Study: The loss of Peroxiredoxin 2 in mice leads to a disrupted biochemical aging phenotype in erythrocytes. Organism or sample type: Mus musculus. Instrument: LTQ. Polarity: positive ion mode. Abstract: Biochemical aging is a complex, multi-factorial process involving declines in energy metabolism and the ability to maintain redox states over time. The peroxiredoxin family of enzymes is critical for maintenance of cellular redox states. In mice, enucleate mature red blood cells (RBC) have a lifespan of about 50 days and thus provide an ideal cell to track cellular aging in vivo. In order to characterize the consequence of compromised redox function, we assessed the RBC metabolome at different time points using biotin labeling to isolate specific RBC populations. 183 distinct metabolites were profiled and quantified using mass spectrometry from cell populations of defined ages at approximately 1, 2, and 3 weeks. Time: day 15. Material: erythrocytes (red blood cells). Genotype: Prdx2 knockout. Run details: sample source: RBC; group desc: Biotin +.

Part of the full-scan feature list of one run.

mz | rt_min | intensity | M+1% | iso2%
431.3 | 3.69 | 1.1e4 | 38 | -
277.0 | 3.69 | 1.1e4 | - | -
410.9 | 3.70 | 5.7e4 | - | -
453.9 | 3.70 | 2.3e4 | - | -
267.1 | 3.70 | 1.1e4 | - | -
811.0 | 3.71 | 2.5e4 | - | -
319.2 | 3.71 | 2.2e4 | - | -
401.3 | 3.72 | 5.1e4 | 29 | 20
318.9 | 3.72 | 2.3e4 | - | -
393.2 | 3.72 | 1.4e4 | - | -
392.1 | 3.72 | 1.3e4 | - | -
408.2 | 3.73 | 3.6e4 | - | -
176.1 | 3.73 | 3.0e4 | - | -
408.4 | 3.73 | 3.3e4 | - | -
118.2 | 3.73 | 2.1e4 | - | -
345.1 | 3.74 | 1.2e4 | - | -
143.1 | 3.75 | 2.8e4 | - | -
121.1 | 3.75 | 2.4e4 | - | -
233.2 | 3.75 | 2.1e4 | - | -
333.1 | 3.75 | 1.3e4 | - | -
326.2 | 3.75 | 1.1e4 | - | -
261.1 | 3.75 | 1.1e4 | - | -
336.1 | 3.76 | 1.2e4 | - | -
314.0 | 3.76 | 1.1e4 | - | -
240.1 | 3.77 | 5.1e4 | - | -
262.0 | 3.77 | 1.3e4 | - | -
309.0 | 3.77 | 1.1e4 | - | -
423.2 | 3.78 | 3.7e4 | - | -
416.0 | 3.78 | 1.1e4 | - | -
430.1 | 3.78 | 5.3e4 | - | -
430.9 | 3.78 | 3.9e4 | 31 | -
321.1 | 3.78 | 3.5e4 | 32 | -
311.9 | 3.78 | 3.4e4 | - | -
315.2 | 3.78 | 2.7e4 | - | -
329.3 | 3.78 | 2.1e4 | - | -
292.0 | 3.78 | 1.8e4 | - | -
291.0 | 3.78 | 1.7e4 | - | -
406.4 | 3.78 | 1.6e4 | - | -
281.1 | 3.78 | 1.6e4 | - | -
429.3 | 3.78 | 1.3e4 | - | -
421.4 | 3.78 | 1.1e4 | - | -
433.3 | 3.78 | 1.1e4 | - | -
300.0 | 3.79 | 4.1e4 | - | -
289.9 | 3.79 | 3.4e4 | - | -
410.1 | 3.79 | 3.0e4 | - | -
409.1 | 3.79 | 2.5e4 | - | -
413.1 | 3.79 | 2.4e4 | 37 | -
414.6 | 3.79 | 2.0e4 | - | -
284.0 | 3.79 | 1.9e4 | - | -
407.2 | 3.79 | 1.8e4 | - | -
296.0 | 3.79 | 1.8e4 | - | -
425.3 | 3.79 | 1.7e4 | - | -
281.9 | 3.79 | 1.6e4 | - | -
363.1 | 3.79 | 1.5e4 | - | -
399.2 | 3.79 | 1.3e4 | - | -
432.7 | 3.79 | 1.2e4 | - | -
293.9 | 3.79 | 1.2e4 | - | -
277.2 | 3.79 | 1.1e4 | - | -
401.0 | 3.79 | 1.1e4 | - | -
805.4 | 3.80 | 1.3e4 | - | -
398.1 | 3.80 | 1.3e4 | - | -
420.1 | 3.80 | 1.1e4 | - | -
101.1 | 3.80 | 5.4e4 | - | -
163.1 | 3.80 | 4.6e4 | - | -
313.0 | 3.80 | 3.1e4 | - | -
133.1 | 3.80 | 2.7e4 | - | -
345.2 | 3.80 | 2.1e4 | - | -
385.3 | 3.80 | 1.4e4 | - | -
462.1 | 3.80 | 1.4e4 | - | -
328.2 | 3.80 | 1.2e4 | - | -
444.1 | 3.80 | 1.2e4 | - | -
379.0 | 3.81 | 6.5e4 | 31 | 23
376.2 | 3.81 | 6.3e4 | - | -
359.2 | 3.81 | 3.2e4 | - | -
382.2 | 3.81 | 2.8e4 | - | -
384.2 | 3.81 | 1.9e4 | - | -
362.2 | 3.81 | 1.8e4 | - | -
346.1 | 3.81 | 1.7e4 | - | -
383.2 | 3.82 | 4.3e4 | - | -
361.3 | 3.82 | 4.1e4 | - | -
360.2 | 3.82 | 3.8e4 | - | -
254.1 | 3.82 | 2.7e4 | - | -
256.2 | 3.82 | 2.4e4 | - | -
337.1 | 3.82 | 1.2e4 | - | -
394.4 | 3.82 | 7.9e4 | - | -
319.0 | 3.82 | 3.6e4 | 27 | -
445.3 | 3.83 | 3.6e4 | - | -
452.4 | 3.84 | 4.7e4 | 35 | -
375.3 | 3.84 | 2.1e4 | - | -
232.0 | 3.84 | 2.0e4 | - | -
445.9 | 3.84 | 1.9e4 | - | -
312.3 | 3.84 | 1.6e4 | - | -
443.7 | 3.84 | 1.4e4 | - | -
411.3 | 3.84 | 5.6e4 | - | -
397.1 | 3.84 | 3.5e4 | - | -
392.1 | 3.84 | 2.0e4 | - | -
416.6 | 3.84 | 1.3e4 | - | -
336.6 | 3.86 | 1.3e4 | - | -
243.1 | 3.86 | 1.5e4 | - | -
369.3 | 3.87 | 1.1e4 | - | -
